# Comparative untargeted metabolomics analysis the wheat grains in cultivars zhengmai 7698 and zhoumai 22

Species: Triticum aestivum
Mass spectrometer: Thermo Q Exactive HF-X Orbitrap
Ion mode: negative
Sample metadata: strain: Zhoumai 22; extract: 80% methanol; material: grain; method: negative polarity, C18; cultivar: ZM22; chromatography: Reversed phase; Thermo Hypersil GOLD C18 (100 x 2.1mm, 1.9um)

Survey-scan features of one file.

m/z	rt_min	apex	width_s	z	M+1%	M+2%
167.0203	1.97	1.7e6	8	-	-	-
426.0243	1.97	1.6e6	11	-	-	-
288.0660	1.97	1.4e6	8	-	-	-
404.0434	1.98	2.4e6	10	1	15	-
359.9959	1.98	1.5e6	10	-	-	-
272.0889	1.99	8.0e6	8	1	11	-
520.0859	1.99	1.6e6	7	1	19	-
159.0290	2.01	4.4e6	17	1	6	-
128.9585	2.01	2.0e6	31	-	-	-
133.0495	2.04	3.3e6	22	-	-	-
203.0192	2.07	8.2e6	8	1	8	-
225.0016	2.08	1.3e6	8	-	-	-
249.0550	2.09	1.7e6	10	-	-	-
191.0378	2.10	1.5e6	5	-	-	-
190.9976	2.10	1.4e6	5	-	-	-
148.0428	2.13	1.8e6	16	-	-	-
357.0860	2.13	1.7e6	8	1	14	-
130.0499	2.15	3.4e6	19	-	-	-
190.8813	2.16	1.6e6	7	-	-	-
191.0414	2.16	1.5e6	8	-	-	-
331.0282	2.16	1.3e6	19	-	-	-
191.0057	2.17	2.6e6	9	-	-	-
191.0110	2.18	5.8e6	6	1	8	-
137.0233	2.18	3.1e6	2	-	-	-
290.0882	2.20	1.8e6	16	-	-	-
130.0498	2.20	3.2e6	3	-	-	-
213.0012	2.21	5.8e6	13	-	-	-
204.0872	2.21	5.7e6	17	1	9	-
280.9890	2.21	5.3e6	15	1	9	-
259.0071	2.21	4.3e6	14	1	10	-
310.9690	2.21	3.2e6	14	1	12	29
234.9837	2.21	2.0e6	15	1	9	-
420.9917	2.21	1.5e6	8	-	-	-
232.9880	2.21	1.4e6	18	-	-	-
427.0105	2.22	6.6e6	9	1	14	4
289.9367	2.22	2.9e6	15	-	-	-
448.9928	2.22	2.2e6	9	1	16	-
274.9722	2.22	2.1e6	14	1	10	-
435.9582	2.22	1.7e6	9	-	-	-
235.0456	2.22	1.4e6	11	1	12	-
217.0349	2.23	1.6e6	24	-	-	-
288.1202	2.29	1.6e6	10	1	15	-
137.0234	2.30	3.1e6	15	-	-	-
160.0607	2.31	3.0e6	29	1	7	-
133.0496	2.34	3.3e6	15	1	6	-
130.0499	2.36	4.5e6	18	-	-	-
196.0221	2.36	2.9e6	11	1	6	-
129.0376	2.36	2.8e6	12	1	12	-
168.0659	2.36	1.3e6	9	-	-	-
151.0253	2.37	3.7e6	9	1	6	-
330.1196	2.39	2.6e6	9	1	15	-
132.8668	2.41	4.1e6	8	-	-	-
146.9377	2.41	1.9e6	137	-	-	-
172.0608	2.41	1.7e6	15	1	9	-
190.9279	2.42	5.8e6	135	-	-	-
279.0390	2.43	8.3e6	11	1	11	32
142.0500	2.43	6.6e6	15	-	-	-
289.0679	2.43	4.1e6	12	1	11	-
311.0498	2.43	1.4e6	12	1	10	-
359.0734	2.44	1.4e6	9	1	15	-
142.0499	2.47	7.0e6	2	-	-	-
611.1454	2.53	1.9e6	13	1	27	10
164.8354	2.54	2.4e6	26	-	-	-
160.8413	2.57	7.8e6	27	-	-	-
162.8383	2.58	7.7e6	25	-	-	-
182.9905	2.58	7.2e6	17	1	6	-
172.9616	2.58	1.6e6	16	-	-	-
244.9615	2.58	1.4e6	18	-	-	-
255.0123	2.59	1.7e6	14	-	-	-
231.0145	2.59	1.5e6	11	-	-	-
252.9966	2.60	2.9e6	12	1	10	-
116.0060	2.61	1.4e6	16	-	-	-
142.0500	2.62	9.5e6	9	-	-	-
223.0280	2.73	1.5e6	31	-	-	-
170.0452	2.77	2.0e6	26	-	-	-
260.0235	2.77	1.8e6	12	-	-	-
257.0280	2.79	1.4e6	14	1	9	-
185.0062	2.80	2.7e6	23	-	-	-
200.9713	2.80	1.6e6	19	-	-	-
206.9883	2.82	2.3e6	18	-	-	-
180.0660	2.86	6.1e6	15	-	-	-
248.0541	2.87	2.5e6	14	1	11	-
134.0462	2.98	4.8e6	5	-	-	-
132.8669	2.98	4.0e6	12	-	-	-
178.9771	2.98	3.1e6	167	-	-	-
137.0234	3.02	3.1e6	8	-	-	-
134.8643	3.03	4.2e6	137	-	-	-
132.8669	3.03	4.1e6	7	-	-	-
136.8620	3.03	1.3e6	138	-	-	-
134.0462	3.09	5.2e6	7	-	-	-
132.8668	3.12	3.9e6	8	-	-	-
206.9723	3.15	2.2e6	185	-	-	-
137.0234	3.19	3.1e6	36	-	-	-
161.0447	3.23	7.4e6	3	-	-	-
141.0184	3.28	1.8e6	57	-	-	-
645.1892	3.29	1.6e6	17	-	-	-
263.0441	3.38	1.4e6	18	1	12	32
134.0462	3.40	9.0e6	18	-	-	-
143.0340	3.40	3.3e6	46	-	-	-
227.0671	3.40	1.8e6	19	-	-	-
